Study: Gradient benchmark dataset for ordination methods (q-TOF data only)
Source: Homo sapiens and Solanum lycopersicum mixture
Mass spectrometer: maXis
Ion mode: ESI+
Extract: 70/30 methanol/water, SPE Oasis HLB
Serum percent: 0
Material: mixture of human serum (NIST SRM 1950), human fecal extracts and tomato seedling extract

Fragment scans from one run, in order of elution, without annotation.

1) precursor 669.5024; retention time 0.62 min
518.005[5]
540.007[22]
562.002[6]
602.021[20]
604.026[5]
622.029[100]
623.035[12]

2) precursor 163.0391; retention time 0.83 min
91.051[12]
103.055[14]
115.054[44]
116.057[12]
117.032[4]
117.067[45]
118.061[11]
127.055[8]
129.057[6]
143.073[72]
144.079[100]
145.083[34]
146.060[7]
155.058[7]

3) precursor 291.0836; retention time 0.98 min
91.057[5]
119.046[8]
123.043[57]
133.064[7]
139.039[100]
140.039[6]
147.041[23]
157.083[17]
161.056[17]
177.054[8]
178.057[8]
179.071[6]
189.055[8]
207.063[7]

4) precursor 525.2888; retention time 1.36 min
83.050[4]
102.948[4]
109.103[3]
336.065[4]
346.932[4]
525.286[100]

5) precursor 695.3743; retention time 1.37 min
112.116[3]
123.045[5]
221.128[5]
222.113[61]
293.185[43]
294.187[11]
457.228[7]
474.256[4]
531.312[9]
540.011[7]
564.017[4]
622.037[5]
678.344[5]
695.365[100]

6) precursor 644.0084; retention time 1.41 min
267.958[6]
337.206[7]
351.956[7]
393.966[16]
435.985[8]
455.996[8]
518.014[7]
540.002[17]
582.020[12]
602.022[100]
603.022[15]
604.042[8]
619.961[7]
644.009[44]

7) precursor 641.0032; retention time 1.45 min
93.022[5]
248.984[8]
266.140[6]
333.070[18]
455.992[8]
517.997[16]
539.995[8]
562.010[6]
582.016[14]
602.024[100]
603.027[22]
604.034[6]
619.971[7]
637.972[9]

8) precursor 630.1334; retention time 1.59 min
201.012[14]
219.016[17]
303.051[100]
304.057[14]
324.022[12]
325.034[22]
331.101[69]
341.000[11]
359.009[9]
377.019[49]
395.031[11]
419.032[13]
485.042[17]
503.049[10]

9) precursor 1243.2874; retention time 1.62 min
303.051[14]
629.052[6]
633.146[100]
634.150[27]
635.152[4]

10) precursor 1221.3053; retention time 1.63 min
303.051[100]
304.055[15]
465.103[12]

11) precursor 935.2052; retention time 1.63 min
129.055[10]
201.005[7]
219.018[10]
303.051[100]
304.057[11]
377.017[11]
465.108[7]
476.081[7]
485.041[9]
630.132[8]
631.099[25]
632.099[7]
649.110[47]
650.121[12]

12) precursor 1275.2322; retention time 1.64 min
303.050[7]
503.031[11]
519.020[76]
520.024[18]
521.025[10]
633.149[19]
634.143[6]
657.925[7]
658.007[100]
659.009[47]
660.017[15]
665.082[26]
666.085[8]
667.078[9]

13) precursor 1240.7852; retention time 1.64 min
303.051[17]
633.144[100]
634.147[23]

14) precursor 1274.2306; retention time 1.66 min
443.008[4]
503.025[7]
517.033[4]
518.019[5]
519.023[57]
520.031[13]
521.050[5]
633.139[18]
658.006[100]
659.009[29]
660.010[8]
665.085[26]
666.071[10]
667.090[7]

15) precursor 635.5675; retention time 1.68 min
203.020[8]
219.015[9]
303.049[26]
324.028[9]
325.026[15]
331.100[75]
332.103[9]
377.016[31]
395.030[17]
396.030[7]
503.052[12]
622.027[62]
623.035[8]
633.141[100]

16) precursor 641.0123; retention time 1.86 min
219.150[22]
222.112[64]
223.116[12]
291.174[8]
293.187[20]
512.280[12]
540.002[14]
562.013[12]
582.025[11]
602.023[100]
603.032[10]
604.030[8]
619.962[7]
639.334[31]

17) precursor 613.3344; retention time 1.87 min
116.925[11]
212.111[12]
303.046[100]
304.055[18]
305.052[26]
333.104[12]
335.155[14]
337.202[14]
558.023[14]

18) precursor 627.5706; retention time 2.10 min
158.997[10]
237.033[12]
287.053[42]
343.006[11]
361.027[32]
362.019[11]
379.034[10]
540.009[13]
542.014[13]
543.012[12]
622.029[62]
624.031[100]
625.032[40]
626.046[14]

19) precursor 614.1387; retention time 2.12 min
177.007[11]
219.014[8]
287.053[62]
288.056[10]
308.037[14]
309.033[18]
331.098[100]
361.030[27]
379.027[14]
385.016[11]
403.019[8]
417.039[8]
471.089[18]
558.021[9]

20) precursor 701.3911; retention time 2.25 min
248.017[3]
381.079[4]
381.246[3]
540.006[4]
622.027[7]
644.015[8]
701.393[100]

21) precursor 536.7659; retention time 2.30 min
112.075[17]
414.335[14]
415.339[5]
479.137[4]
527.764[100]
528.266[47]
528.768[17]
529.270[4]

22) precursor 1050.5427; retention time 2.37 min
145.049[16]
163.060[21]
255.211[23]
273.222[34]
295.102[9]
325.112[12]
414.336[13]
415.331[7]
432.346[18]
435.278[8]
1032.540[100]
1033.538[50]
1034.539[18]
1050.552[66]

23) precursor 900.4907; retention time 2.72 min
145.051[10]
161.135[4]
163.065[4]
255.210[14]
261.099[3]
273.219[4]
287.065[5]
396.318[7]
414.319[7]
415.346[4]
435.275[3]
595.110[3]
622.012[3]
900.500[100]

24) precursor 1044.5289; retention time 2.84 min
136.115[9]
140.108[6]
163.061[11]
255.209[5]
259.098[5]
273.217[8]
303.053[7]
603.075[8]
622.021[6]
1026.546[14]
1027.511[7]
1027.555[6]
1042.555[18]
1044.537[100]

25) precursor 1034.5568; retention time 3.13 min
145.049[1]
163.060[1]
255.211[1]
273.221[1]
295.103[1]
398.341[1]
416.352[4]
417.355[1]
435.274[1]
578.405[2]
579.407[1]
1032.536[1]
1034.553[100]

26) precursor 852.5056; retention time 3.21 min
850.494[7]
852.510[100]

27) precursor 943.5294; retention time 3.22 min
416.356[5]
852.511[100]
853.511[43]
854.519[15]

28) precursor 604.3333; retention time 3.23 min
89.062[3]
133.086[8]
166.088[2]
177.113[6]
188.102[2]
221.141[2]
265.164[2]
339.220[2]
435.224[1]
546.385[2]
601.327[5]
601.825[4]
602.323[2]
604.334[100]

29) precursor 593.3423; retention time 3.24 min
89.061[41]
133.086[100]
177.111[100]
221.136[30]
265.165[11]
283.176[11]
287.150[11]
298.162[12]
316.114[28]
345.179[46]
468.244[42]
469.249[23]
470.264[21]
593.336[51]

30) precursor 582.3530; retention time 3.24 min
133.086[5]
161.131[4]
255.210[15]
256.214[16]
561.398[15]
562.402[6]
578.406[6]
579.408[100]
580.411[48]

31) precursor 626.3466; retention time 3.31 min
468.247[6]
478.990[4]
541.009[11]
542.008[5]
559.021[4]
622.031[5]
623.033[100]
624.034[32]
626.348[50]

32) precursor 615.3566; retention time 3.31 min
89.062[18]
122.064[7]
133.085[100]
144.081[10]
177.113[71]
178.121[9]
221.134[10]
243.123[7]
265.152[6]
265.173[6]
305.159[7]
309.190[6]
419.230[6]
435.221[7]

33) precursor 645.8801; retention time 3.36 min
89.060[25]
133.086[100]
144.077[20]
177.112[90]
188.103[17]
210.111[8]
221.140[30]
265.164[14]
287.139[9]
309.187[8]
331.181[8]
391.206[7]
507.281[8]
644.012[19]

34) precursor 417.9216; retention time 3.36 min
119.085[5]
124.114[6]
147.113[5]
159.115[7]
161.132[32]
177.114[6]
255.213[11]
256.217[7]
273.222[27]
274.225[8]
295.144[33]
296.147[5]
398.342[23]
416.353[100]

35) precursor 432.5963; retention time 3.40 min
89.061[6]
128.070[19]
133.087[11]
161.131[9]
255.210[6]
273.219[8]
430.332[100]

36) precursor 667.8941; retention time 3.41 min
89.062[9]
131.070[12]
133.085[100]
144.076[31]
166.091[29]
177.112[53]
178.114[8]
188.105[10]
210.113[11]
221.136[19]
283.173[10]
309.188[13]
331.174[10]
622.029[23]

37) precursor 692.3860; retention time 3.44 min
89.061[1]
133.086[4]
144.075[2]
166.091[2]
177.112[4]
178.119[1]
188.103[1]
221.139[2]
540.008[1]
602.025[1]
689.380[4]
689.883[3]
690.384[2]
692.389[100]

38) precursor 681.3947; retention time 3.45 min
87.045[10]
89.062[25]
133.086[100]
144.078[19]
166.090[9]
177.112[78]
178.113[9]
221.136[35]
265.164[11]
419.224[9]
569.312[7]
611.323[7]
613.348[9]
657.363[7]

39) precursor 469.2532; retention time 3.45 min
133.085[52]
147.045[31]
177.111[68]
189.044[41]
196.085[41]
207.055[77]
218.098[28]
233.068[73]
251.076[100]
277.095[85]
303.108[25]
321.124[40]
467.244[39]
469.257[54]

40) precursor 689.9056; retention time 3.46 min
89.059[22]
133.086[100]
135.090[12]
144.077[47]
166.089[29]
177.109[83]
188.102[30]
221.136[33]
331.173[15]
540.002[15]
569.313[14]
602.027[19]
657.373[12]
687.378[14]

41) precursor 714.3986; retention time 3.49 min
89.060[1]
133.086[4]
144.075[3]
166.089[2]
177.112[4]
188.103[2]
221.137[1]
251.093[1]
639.361[1]
657.368[1]
711.396[3]
711.901[2]
712.392[2]
714.402[100]

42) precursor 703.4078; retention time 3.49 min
87.045[7]
89.059[20]
131.068[7]
133.085[100]
144.078[15]
166.090[12]
177.112[66]
188.106[10]
221.138[27]
265.162[9]
283.175[10]
287.143[8]
655.352[7]
701.393[8]

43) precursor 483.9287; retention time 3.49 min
133.085[51]
144.077[23]
177.112[43]
188.104[21]
189.043[29]
196.087[21]
207.053[32]
233.069[33]
251.082[39]
277.096[54]
321.125[19]
481.926[71]
482.259[73]
483.932[100]

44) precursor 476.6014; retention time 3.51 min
87.046[18]
89.061[39]
133.086[100]
174.069[18]
177.113[79]
189.039[15]
207.055[17]
221.140[35]
233.069[35]
243.117[18]
251.080[19]
277.095[25]
287.149[16]
391.190[15]

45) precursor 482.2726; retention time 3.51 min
133.086[97]
144.079[37]
145.028[25]
163.032[37]
174.072[38]
177.053[43]
177.111[76]
207.055[41]
221.137[29]
222.113[40]
233.068[70]
251.080[69]
277.093[100]
321.122[31]

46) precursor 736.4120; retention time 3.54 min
89.060[1]
133.086[5]
144.077[3]
166.090[3]
177.112[4]
178.114[1]
188.103[2]
210.118[1]
221.139[2]
525.280[1]
733.404[3]
733.904[3]
734.409[1]
736.415[100]

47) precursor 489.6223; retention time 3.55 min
87.044[10]
89.058[28]
133.087[100]
152.063[12]
177.113[66]
221.141[19]
251.080[25]
277.096[11]
283.179[13]
435.210[11]
437.242[10]
472.341[43]
473.340[13]
481.264[16]

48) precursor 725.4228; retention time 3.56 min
113.062[10]
117.088[19]
133.085[100]
144.077[13]
166.090[13]
175.099[13]
177.111[77]
178.119[7]
181.044[6]
221.140[26]
239.144[7]
283.173[9]
391.190[8]
567.308[9]

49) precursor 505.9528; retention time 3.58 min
89.061[30]
133.085[100]
134.089[15]
144.075[24]
152.061[21]
166.090[21]
177.113[97]
188.104[23]
196.087[14]
221.140[25]
251.083[15]
277.096[16]
375.199[15]
437.231[18]

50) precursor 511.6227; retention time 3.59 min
133.086[100]
144.078[45]
166.090[27]
174.073[38]
177.112[90]
189.044[25]
196.084[28]
207.052[28]
218.100[32]
221.139[28]
233.070[39]
251.080[57]
277.095[58]
321.122[25]

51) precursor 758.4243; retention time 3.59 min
89.061[3]
133.086[8]
144.077[4]
166.091[3]
177.111[7]
188.105[4]
221.140[3]
232.129[1]
265.162[1]
283.176[2]
755.421[4]
755.919[3]
756.419[3]
758.429[100]

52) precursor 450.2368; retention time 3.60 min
250.111[5]
310.131[6]
325.155[100]
326.157[20]
430.330[11]
431.334[5]

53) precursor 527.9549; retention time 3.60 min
133.085[13]
144.077[11]
166.090[7]
177.112[13]
188.105[7]
207.054[6]
221.139[7]
233.071[7]
251.080[8]
277.095[6]
321.122[5]
525.951[41]
526.286[39]
527.957[100]

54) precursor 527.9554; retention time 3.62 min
89.060[9]
133.085[18]
144.078[8]
166.089[11]
177.112[19]
207.054[7]
221.138[5]
233.069[8]
251.079[6]
277.096[11]
525.286[5]
525.952[37]
526.287[42]
527.956[100]

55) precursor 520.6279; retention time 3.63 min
89.058[18]
133.086[100]
144.078[21]
174.072[21]
177.112[98]
188.102[11]
196.083[12]
199.095[12]
207.054[15]
221.138[33]
233.068[14]
243.120[12]
435.223[16]
437.232[12]

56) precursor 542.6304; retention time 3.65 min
89.060[2]
133.085[14]
144.077[5]
166.091[7]
177.112[10]
188.105[4]
210.118[2]
221.138[3]
233.069[4]
251.080[4]
277.096[4]
540.628[27]
540.961[32]
542.633[100]

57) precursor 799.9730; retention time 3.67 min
89.062[27]
117.092[14]
131.069[9]
133.085[100]
144.075[11]
166.087[10]
177.113[72]
178.117[9]
188.108[9]
210.119[9]
221.139[26]
239.154[9]
283.175[9]
309.191[9]

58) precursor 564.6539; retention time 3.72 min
89.059[20]
131.069[11]
133.086[100]
144.077[39]
166.091[30]
174.072[11]
177.112[72]
188.103[24]
199.093[10]
210.117[12]
221.138[26]
331.172[11]
437.234[9]
525.288[10]

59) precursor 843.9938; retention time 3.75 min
87.044[9]
89.062[13]
117.089[10]
133.087[40]
134.089[10]
166.092[12]
168.104[8]
175.095[7]
177.112[30]
188.103[8]
221.143[14]
309.188[8]
507.272[8]
842.466[100]

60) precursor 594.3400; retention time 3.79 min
89.058[19]
133.085[93]
144.078[37]
166.091[26]
174.072[12]
177.112[100]
178.115[12]
188.102[28]
210.117[14]
221.139[31]
375.198[10]
393.211[10]
525.291[11]
569.318[14]
